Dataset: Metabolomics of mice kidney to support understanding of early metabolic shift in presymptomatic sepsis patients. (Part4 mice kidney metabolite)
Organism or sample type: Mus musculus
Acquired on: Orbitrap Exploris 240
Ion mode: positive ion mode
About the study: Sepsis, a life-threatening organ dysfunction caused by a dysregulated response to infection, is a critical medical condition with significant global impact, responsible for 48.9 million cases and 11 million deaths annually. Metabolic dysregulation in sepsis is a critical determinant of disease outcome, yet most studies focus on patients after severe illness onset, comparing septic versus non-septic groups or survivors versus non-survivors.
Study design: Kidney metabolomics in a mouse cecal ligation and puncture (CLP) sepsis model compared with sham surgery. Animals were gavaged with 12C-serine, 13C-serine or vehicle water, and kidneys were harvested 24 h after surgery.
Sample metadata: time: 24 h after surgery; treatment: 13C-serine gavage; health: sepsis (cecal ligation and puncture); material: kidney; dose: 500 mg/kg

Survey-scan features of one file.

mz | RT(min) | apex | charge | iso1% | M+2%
208.133 | 5.24 | 1.1e6 | 1 | 14 | -
86.096 | 5.24 | 1.0e6 | 1 | 6 | -
389.251 | 5.24 | 3.6e5 | - | - | -
486.304 | 5.24 | 3.2e5 | - | - | -
243.655 | 5.24 | 2.6e5 | - | - | -
292.129 | 5.24 | 1.8e5 | - | - | -
293.113 | 5.24 | 1.7e5 | - | - | -
644.300 | 5.24 | 1.6e5 | - | - | -
211.105 | 5.25 | 1.3e6 | - | - | -
453.247 | 5.25 | 1.5e5 | - | - | -
268.104 | 5.26 | 1.0e6 | - | - | -
290.086 | 5.26 | 6.5e5 | - | - | -
549.617 | 5.26 | 3.3e5 | 3 | 82 | -
239.648 | 5.26 | 2.4e5 | - | - | -
324.192 | 5.26 | 2.3e5 | - | - | -
317.182 | 5.26 | 1.5e5 | - | - | -
241.116 | 5.27 | 5.9e5 | - | - | -
120.065 | 5.27 | 5.4e5 | - | - | -
283.129 | 5.27 | 5.3e5 | - | - | -
553.298 | 5.27 | 3.7e5 | - | - | -
357.213 | 5.27 | 3.5e5 | - | - | -
201.123 | 5.27 | 2.3e5 | - | - | -
260.161 | 5.28 | 6.9e5 | - | - | -
282.142 | 5.28 | 3.5e5 | - | - | -
365.221 | 5.28 | 2.8e5 | 2 | 48 | -
171.113 | 5.28 | 2.7e5 | - | - | -
165.031 | 5.28 | 2.3e5 | - | - | -
455.748 | 5.28 | 1.6e5 | - | - | -
359.240 | 5.29 | 9.6e5 | 1 | 14 | -
245.100 | 5.29 | 5.1e5 | 1 | 10 | -
551.312 | 5.29 | 3.9e5 | 2 | 64 | -
285.156 | 5.29 | 3.8e5 | - | - | -
283.176 | 5.29 | 2.6e5 | - | - | -
359.553 | 5.29 | 1.8e5 | 3 | 53 | -
253.118 | 5.30 | 8.6e5 | - | - | -
346.197 | 5.30 | 6.7e5 | - | - | -
333.192 | 5.30 | 3.1e5 | - | - | -
345.225 | 5.30 | 2.2e5 | - | - | -
240.102 | 5.30 | 1.9e5 | - | - | -
578.962 | 5.30 | 1.8e5 | - | - | -
431.225 | 5.30 | 1.5e5 | - | - | -
72.081 | 5.32 | 1.5e6 | - | - | -
365.128 | 5.32 | 4.1e5 | - | - | -
409.220 | 5.32 | 3.4e5 | - | - | -
533.236 | 5.32 | 3.2e5 | - | - | -
387.272 | 5.32 | 2.9e5 | - | - | -
229.663 | 5.32 | 2.3e5 | 2 | 18 | -
201.073 | 5.32 | 2.2e5 | - | - | -
87.044 | 5.32 | 1.6e5 | - | - | -
488.283 | 5.32 | 1.5e5 | 1 | 47 | -
544.346 | 5.32 | 1.4e5 | - | - | -
239.137 | 5.33 | 7.4e5 | - | - | -
320.175 | 5.33 | 5.2e5 | - | - | -
402.246 | 5.33 | 3.9e5 | - | - | -
245.150 | 5.33 | 3.0e5 | - | - | -
328.198 | 5.33 | 2.3e5 | 2 | 36 | -
430.278 | 5.33 | 2.2e5 | - | - | -
361.245 | 5.33 | 1.9e5 | - | - | -
331.234 | 5.33 | 1.8e5 | - | - | -
370.209 | 5.33 | 1.5e5 | - | - | -
285.083 | 5.34 | 1.4e6 | 1 | 13 | -
307.065 | 5.34 | 1.2e6 | 1 | 14 | -
192.138 | 5.34 | 9.0e5 | 1 | 10 | -
302.196 | 5.34 | 7.6e5 | - | - | -
586.831 | 5.34 | 2.5e5 | 2 | 64 | -
277.164 | 5.34 | 2.5e5 | - | - | -
451.267 | 5.34 | 2.0e5 | - | - | -
262.165 | 5.34 | 2.0e5 | - | - | -
333.176 | 5.34 | 1.7e5 | - | - | -
209.092 | 5.34 | 1.5e5 | - | - | -
480.282 | 5.34 | 1.5e5 | - | - | -
346.091 | 5.35 | 3.9e5 | - | - | -
297.108 | 5.35 | 3.3e5 | - | - | -
359.229 | 5.35 | 3.1e5 | - | - | -
373.256 | 5.35 | 2.7e5 | - | - | -
389.251 | 5.35 | 2.7e5 | - | - | -
637.355 | 5.35 | 2.4e5 | 2 | 67 | -
323.039 | 5.35 | 2.4e5 | - | - | -
362.086 | 5.35 | 2.3e5 | - | - | -
434.730 | 5.35 | 2.2e5 | 2 | 44 | -
539.327 | 5.35 | 1.9e5 | 3 | 70 | -
470.309 | 5.36 | 5.8e5 | - | - | -
130.086 | 5.36 | 4.5e5 | - | - | -
429.264 | 5.36 | 3.6e5 | 2 | 45 | -
311.124 | 5.36 | 2.8e5 | - | - | -
293.113 | 5.36 | 2.4e5 | - | - | -
363.753 | 5.36 | 1.7e5 | - | - | -
352.198 | 5.37 | 1.1e6 | 1 | 18 | -
279.134 | 5.37 | 1.0e6 | 1 | 17 | -
294.145 | 5.37 | 8.7e5 | - | - | -
321.706 | 5.37 | 6.1e5 | - | - | -
441.251 | 5.37 | 4.3e5 | 2 | 46 | -
290.171 | 5.37 | 3.3e5 | - | - | -
239.132 | 5.37 | 3.0e5 | - | - | -
477.277 | 5.37 | 2.8e5 | 3 | 85 | -
477.257 | 5.37 | 2.3e5 | - | - | -
312.153 | 5.37 | 1.7e5 | - | - | -
373.220 | 5.37 | 1.4e5 | - | - | -
421.193 | 5.38 | 1.0e6 | - | - | -
136.062 | 5.38 | 4.6e5 | - | - | -
